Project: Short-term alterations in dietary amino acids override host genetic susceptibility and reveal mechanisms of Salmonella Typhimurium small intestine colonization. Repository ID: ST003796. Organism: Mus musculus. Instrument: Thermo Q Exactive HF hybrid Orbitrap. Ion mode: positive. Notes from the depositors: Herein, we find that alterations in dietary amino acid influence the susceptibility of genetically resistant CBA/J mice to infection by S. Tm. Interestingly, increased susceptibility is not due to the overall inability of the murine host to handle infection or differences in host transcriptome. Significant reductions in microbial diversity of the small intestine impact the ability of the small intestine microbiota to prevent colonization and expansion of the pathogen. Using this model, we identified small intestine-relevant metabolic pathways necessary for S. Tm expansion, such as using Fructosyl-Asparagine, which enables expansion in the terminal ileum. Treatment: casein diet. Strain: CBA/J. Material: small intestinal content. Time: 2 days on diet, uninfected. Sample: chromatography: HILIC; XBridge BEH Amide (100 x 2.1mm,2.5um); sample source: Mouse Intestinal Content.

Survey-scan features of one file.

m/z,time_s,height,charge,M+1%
360.2604,250,1.8e6,1,17
423.1873,250,6.9e5,1,21
120.1019,250,1.5e6,-,-
297.1268,250,1.4e6,1,17
148.0427,251,6.1e5,-,-
228.0979,251,2.4e6,-,-
120.1019,252,2.0e6,-,-
232.1737,253,1.1e6,1,5
286.1509,253,1.2e6,1,13
387.2600,253,7.7e5,1,23
303.2106,253,6.8e5,1,7
543.3499,254,8.0e5,1,30
435.3297,254,7.7e5,1,16
458.2606,254,6.9e5,-,-
546.3286,254,5.0e5,1,29
458.2970,254,4.8e5,1,26
509.2888,254,4.6e5,1,31
304.1754,255,2.9e6,-,-
416.3157,255,5.0e5,1,30
434.3264,255,2.9e6,-,-
250.0798,255,1.4e6,-,-
549.3203,256,8.1e5,-,-
514.2834,256,6.9e5,-,-
120.1019,256,2.4e6,-,-
346.2335,256,6.8e5,-,-
555.3136,256,5.2e5,1,34
102.1278,256,6.1e5,-,-
263.1424,257,2.3e6,1,13
413.2756,257,8.1e5,-,-
530.3548,257,6.1e5,1,26
90.0917,258,1.7e6,-,-
540.3294,259,6.1e5,1,33
74.0964,259,3.7e6,-,-
120.1019,259,2.7e6,-,-
141.0339,259,2.5e6,-,-
316.2230,259,2.4e6,1,16
265.1546,260,3.0e6,-,-
127.1229,260,1.1e6,-,-
295.1652,260,3.7e6,1,17
148.0427,260,3.0e6,-,-
833.4762,260,4.8e5,1,44
74.0964,260,3.6e6,-,-
500.1665,261,2.0e6,1,24
328.2229,261,3.4e6,1,17
533.2353,261,6.3e5,1,27
127.1229,262,1.7e6,-,-
138.0491,262,1.3e6,-,-
548.2960,262,9.7e5,1,27
563.2458,262,8.6e5,1,25
794.3942,262,6.3e5,-,-
148.0427,262,3.8e6,-,-
538.1726,262,7.4e5,1,17
74.0964,262,3.7e6,-,-
120.1018,262,3.1e6,-,-
557.3655,262,5.5e5,1,36
537.1687,263,3.5e6,-,-
541.1568,263,1.6e6,1,23
84.0812,263,9.9e5,1,8
273.0760,264,2.2e6,1,11
127.1230,264,1.9e6,1,8
313.1253,264,1.4e6,1,12
431.2863,264,1.3e6,1,24
314.2072,264,1.1e6,1,15
314.1457,264,6.2e5,1,15
433.2481,264,4.7e5,1,24
120.1019,265,3.8e6,-,-
531.2231,265,7.3e5,1,30
291.0699,265,2.8e6,1,10
263.1424,265,2.0e6,-,-
401.2758,265,1.2e6,1,19
559.1506,265,1.0e6,1,18
160.1333,265,9.1e5,-,-
328.1362,265,7.7e5,1,10
399.2601,265,4.8e5,1,23
295.0581,266,6.4e5,1,11
512.2984,266,6.1e5,-,-
302.2074,267,2.8e6,1,15
211.0690,267,6.0e5,-,-
497.2353,267,1.3e6,1,20
375.2025,267,6.6e5,1,20
336.1916,267,1.0e6,-,-
104.1071,268,3.8e6,-,-
74.0964,269,3.8e6,-,-
533.2722,269,5.0e5,1,26
559.3449,269,5.7e5,1,26
230.1581,269,3.3e6,1,5
189.0871,269,4.8e5,-,-
498.2819,270,9.9e5,1,29
494.8115,270,7.5e5,-,-
141.0340,271,8.7e5,-,-
118.0862,271,5.4e5,-,-
290.0859,271,1.3e6,1,10
496.2513,272,2.0e6,1,23
329.1494,272,1.4e6,-,-
472.3129,272,5.1e5,1,25
312.1413,272,1.5e6,1,11
535.2007,272,1.4e6,1,23
102.0915,272,1.3e6,-,-
302.1498,272,9.2e5,-,-
269.1012,273,6.0e5,-,-
403.1645,273,4.7e5,-,-
104.1071,273,3.4e6,-,-
563.3360,273,1.3e6,1,32
546.3094,273,1.1e6,1,27
153.0538,273,1.4e6,-,-
135.0301,273,1.3e6,1,7
138.0550,274,7.5e5,1,10
246.1336,274,6.5e5,1,16
712.4236,274,7.9e5,1,37
104.1071,274,3.2e6,-,-
541.1962,275,5.7e5,1,26
713.0665,276,1.3e6,-,-
362.2170,276,1.0e6,-,-
717.0606,276,6.0e5,1,8
709.0724,276,5.4e5,1,14
130.0499,276,6.7e5,-,-
711.0694,276,1.1e6,1,18
715.0635,276,9.6e5,-,-
431.0971,277,6.2e5,-,-
532.2938,277,1.1e6,1,31
700.3859,278,7.6e5,1,35
190.0710,278,2.7e6,1,10
549.3204,278,1.6e6,-,-
597.2872,278,1.1e6,1,31
74.0964,279,3.8e6,-,-
375.1873,279,3.4e6,1,17
306.1117,279,6.1e5,1,13
249.1267,279,2.1e6,-,-
130.0499,279,1.6e6,1,5
190.0711,279,2.6e6,-,-
700.8874,279,6.0e5,1,17
560.2463,280,5.9e5,-,-
74.0964,280,3.8e6,-,-
407.2387,280,2.0e6,1,19
420.2450,280,8.0e5,1,18
494.8116,280,7.4e5,-,-
235.1289,280,5.0e5,-,-
111.0552,280,6.7e5,-,-
360.2013,280,5.2e5,-,-
397.1693,280,5.1e5,1,16
473.2969,281,4.9e5,1,27
148.0427,282,2.6e6,-,-
494.8116,282,9.8e5,-,-
155.0816,282,5.1e5,1,9
182.0813,282,5.1e5,1,11
326.2073,282,1.7e6,1,18
74.0964,283,3.8e6,-,-
494.8117,284,1.8e6,1,11
263.1391,285,3.4e6,1,15
346.1608,285,9.7e5,1,15
146.0925,286,6.8e5,-,-
85.0288,287,5.0e5,-,-
336.1916,287,8.1e5,-,-
111.0552,287,5.4e5,-,-
104.1071,287,2.0e6,-,-
74.0964,288,3.8e6,-,-
346.2335,289,9.8e5,1,19
102.1278,289,5.8e5,-,-
146.0925,289,2.2e6,1,5
506.2971,290,1.7e6,-,-
431.2863,290,6.9e5,-,-
103.0543,290,3.7e6,-,-
146.0601,290,2.6e6,-,-
104.1071,290,1.7e6,-,-
463.2582,290,1.1e6,1,22
354.1997,290,9.5e5,1,17
690.3376,290,9.0e5,-,-
536.3078,290,8.0e5,-,-
712.3194,290,7.4e5,1,39
174.1365,290,1.8e6,-,-
510.3286,290,1.1e6,-,-
157.0761,291,2.0e6,-,-
130.0651,291,6.8e5,-,-
572.3055,291,5.3e5,-,-
507.3007,291,4.9e5,1,19
550.3234,291,3.0e6,1,28
427.1985,291,5.5e5,-,-
188.0653,291,4.7e5,-,-
118.0650,291,3.0e6,-,-
218.0925,291,5.5e5,-,-
188.0753,291,5.2e5,-,-
295.1652,292,3.9e6,-,-
405.2165,292,2.5e6,1,19
334.1794,292,1.6e6,-,-
166.0816,292,1.6e6,-,-
281.0987,292,1.5e6,-,-
538.2691,292,5.1e5,-,-
146.0601,292,3.6e6,1,11
149.0598,292,1.9e6,1,15
412.2056,292,1.7e6,-,-
206.0946,292,1.1e6,-,-
166.0805,292,8.4e5,-,-
117.0570,292,4.9e5,-,-
159.0917,293,3.8e6,-,-
128.1309,293,3.4e6,-,-
492.2814,293,2.8e6,1,26
385.2442,293,1.3e6,-,-
130.0650,293,8.5e5,-,-
296.1685,293,6.8e5,-,-
143.0729,293,5.3e5,-,-
359.2286,293,3.9e6,1,19
146.0601,293,3.7e6,-,-
484.3128,293,2.3e6,-,-
144.0808,293,2.2e6,-,-
310.1735,293,1.9e6,1,16
91.0545,293,1.6e6,1,12
132.0808,293,1.6e6,1,14
399.2600,293,1.4e6,-,-
170.0601,293,9.8e5,-,-
221.0920,293,7.7e5,-,-
563.2540,293,5.3e5,-,-
413.2093,293,5.2e5,-,-
577.3340,293,5.2e5,-,-
119.0684,293,5.0e5,-,-
411.1933,293,4.8e5,-,-
131.0492,293,3.6e6,-,-
122.0874,293,9.2e5,-,-
564.3220,293,4.9e5,-,-
168.0929,293,2.0e6,1,12
562.2505,294,1.5e6,-,-
380.1426,294,1.4e6,-,-
485.3163,294,5.7e5,-,-
91.0545,294,2.0e6,-,-
563.3185,294,1.5e6,-,-
324.1892,294,1.1e6,-,-
395.2263,294,1.1e6,1,19
562.3264,294,7.9e5,-,-
77.0386,294,5.6e5,-,-
495.2807,294,5.5e5,-,-
207.1014,294,5.3e5,-,-
149.0598,294,3.1e6,1,12
612.3711,294,1.5e6,1,30
523.2397,294,1.3e6,1,24
314.2072,294,1.2e6,1,21
173.1302,294,1.1e6,-,-
453.2704,294,9.6e5,-,-
433.2443,294,8.4e5,-,-
165.5455,294,8.3e5,-,-
166.6297,294,8.1e5,-,-
742.3705,294,5.1e5,-,-
107.0491,295,2.4e6,1,10
529.3342,295,8.7e5,1,31
93.0701,295,6.4e5,-,-
119.0729,295,5.0e5,-,-
358.1606,295,1.5e6,-,-
381.2106,295,1.4e6,-,-
431.1688,295,1.1e6,1,27
374.2284,295,7.9e5,1,21
421.2435,295,7.4e5,1,20
634.3523,295,6.6e5,1,42
387.2599,295,3.2e6,1,20
249.0609,295,9.4e5,-,-
228.0823,295,8.4e5,-,-
230.0980,295,6.0e5,-,-
149.0598,295,2.9e6,-,-
322.1760,295,7.5e5,-,-
72.0807,295,4.6e5,-,-
127.1247,296,1.1e6,-,-
243.0530,296,4.7e5,-,-
205.1043,296,4.6e5,-,-
166.0896,296,3.1e6,1,14
409.2419,296,7.9e5,-,-
681.3776,296,7.8e5,-,-
543.3500,296,1.0e6,-,-
166.0829,296,2.5e6,-,-
173.1303,296,1.2e6,-,-
714.2343,296,5.9e5,1,52
366.2022,297,1.4e6,1,25
544.3341,297,1.2e6,-,-
239.1365,297,1.5e6,-,-
630.3817,297,1.4e6,1,29
524.2536,297,1.4e6,1,31
652.3635,297,7.2e5,1,31
364.1903,297,6.7e5,1,19
447.1872,297,5.0e5,-,-
166.0948,297,8.4e5,-,-
633.3604,297,6.8e5,-,-
120.0855,297,4.6e5,-,-
206.1006,297,3.7e6,-,-
210.0502,297,6.5e5,-,-
566.3162,297,4.6e5,-,-
607.3811,298,2.5e6,1,39
546.2355,298,5.4e5,-,-
375.2025,298,5.4e5,-,-
451.2524,298,2.8e6,-,-
388.1839,298,6.4e5,1,30
452.2559,299,5.9e5,-,-
811.4319,299,8.0e5,-,-
738.3817,299,6.7e5,1,43
419.2284,299,5.6e5,-,-
407.2285,299,9.2e5,1,25
417.2704,300,1.1e6,-,-
789.4500,300,1.9e6,1,42
320.1637,300,1.7e6,1,18
490.2663,300,5.0e5,-,-
415.1949,301,4.8e5,1,22
346.2335,301,9.5e5,-,-
393.2129,301,9.3e5,1,22
342.1456,302,6.6e5,-,-
147.1209,302,7.0e5,-,-
134.1061,302,2.3e6,-,-
513.2377,303,9.4e5,1,24
131.7182,303,9.0e5,-,-
133.0989,303,1.9e6,-,-
478.2637,303,1.0e6,1,16
132.4872,303,8.5e5,-,-
534.2958,303,7.0e5,1,34
262.1648,303,5.1e5,-,-
389.2393,303,5.0e5,1,19
131.7165,303,4.9e5,-,-
457.2849,303,4.6e5,-,-
794.4828,303,7.9e5,1,40
374.2284,303,6.4e5,1,26
647.3932,303,9.2e5,-,-
350.1743,303,6.2e5,1,28
663.3882,304,1.3e6,-,-
302.1498,304,1.3e6,-,-
778.4877,304,5.0e5,-,-
712.3121,304,4.8e5,-,-
285.1208,304,1.5e6,-,-
303.1314,304,1.1e6,-,-
354.1480,304,4.9e5,-,-
470.2972,304,4.7e5,-,-
456.2814,304,1.5e6,-,-
141.0658,304,8.7e5,-,-
352.1866,305,6.0e5,1,23
549.3205,305,1.3e6,1,37
578.2970,305,1.2e6,1,33
447.2023,305,1.0e6,-,-
777.0396,305,5.0e5,-,-
664.3914,305,4.8e5,-,-
300.1917,305,1.6e6,1,15
403.2550,306,1.2e6,1,25
176.0918,306,1.1e6,1,8
425.2368,306,6.2e5,1,21
288.1917,306,2.6e6,-,-
271.1086,306,6.7e5,-,-
241.0795,306,4.6e5,-,-
266.0747,306,9.1e5,1,12
310.1736,306,7.6e5,-,-
112.0505,307,2.7e6,1,5
244.0929,307,2.4e6,1,11
488.3079,307,7.2e5,1,24
628.4028,307,7.1e5,1,27
388.1841,307,6.7e5,1,18
553.3344,307,4.9e5,-,-
560.3113,307,7.8e5,1,24
600.2915,307,7.3e5,-,-
366.2023,307,1.8e6,-,-
360.1916,308,5.5e5,-,-
413.1830,308,4.7e5,1,18
391.2010,308,1.4e6,1,22
188.0707,308,5.5e5,-,-
541.3343,309,5.5e5,1,28
735.4374,309,8.0e5,1,34
255.1587,309,8.4e5,1,13
615.3711,310,5.4e5,1,34
74.0964,311,3.4e6,-,-
725.3346,311,5.9e5,1,35
576.3060,312,9.0e5,1,25
531.3099,312,1.1e6,-,-
74.0964,313,3.3e6,-,-
513.2993,313,1.0e6,1,31
74.0964,314,3.5e6,-,-
405.2130,314,5.7e5,1,24
399.2601,314,5.8e5,1,25
313.1215,314,1.8e6,1,15
581.2751,314,5.5e5,1,28
74.0964,314,3.4e6,-,-
118.0862,316,1.1e6,-,-
494.8115,316,5.4e5,-,-
350.1742,317,5.7e5,1,16
183.0799,317,2.1e6,-,-
310.1735,317,6.0e5,-,-
345.2130,318,2.6e6,-,-
609.2507,318,5.5e5,1,29
367.1949,319,1.2e6,-,-
276.1341,319,1.7e6,1,16
374.2283,319,9.1e5,-,-
116.0705,319,6.0e5,-,-
461.2425,320,2.5e6,1,21
426.1801,320,1.4e6,1,18
445.2653,320,1.3e6,1,20
575.3183,320,1.3e6,1,25
347.0946,320,1.1e6,1,15
360.2125,320,1.1e6,-,-
251.1365,320,8.7e5,1,13
346.2334,320,8.3e5,1,18
517.2767,320,6.9e5,1,36
679.3829,320,5.4e5,-,-
389.2391,320,1.2e6,-,-
456.2071,320,7.5e5,-,-
483.2246,320,7.1e5,-,-
364.1861,320,6.4e5,-,-
429.2705,320,4.8e5,-,-
346.2163,320,4.8e5,-,-
467.2482,320,5.4e5,1,21
460.2762,321,5.2e5,-,-
587.2797,321,5.1e5,1,38
459.2810,321,4.9e5,1,27
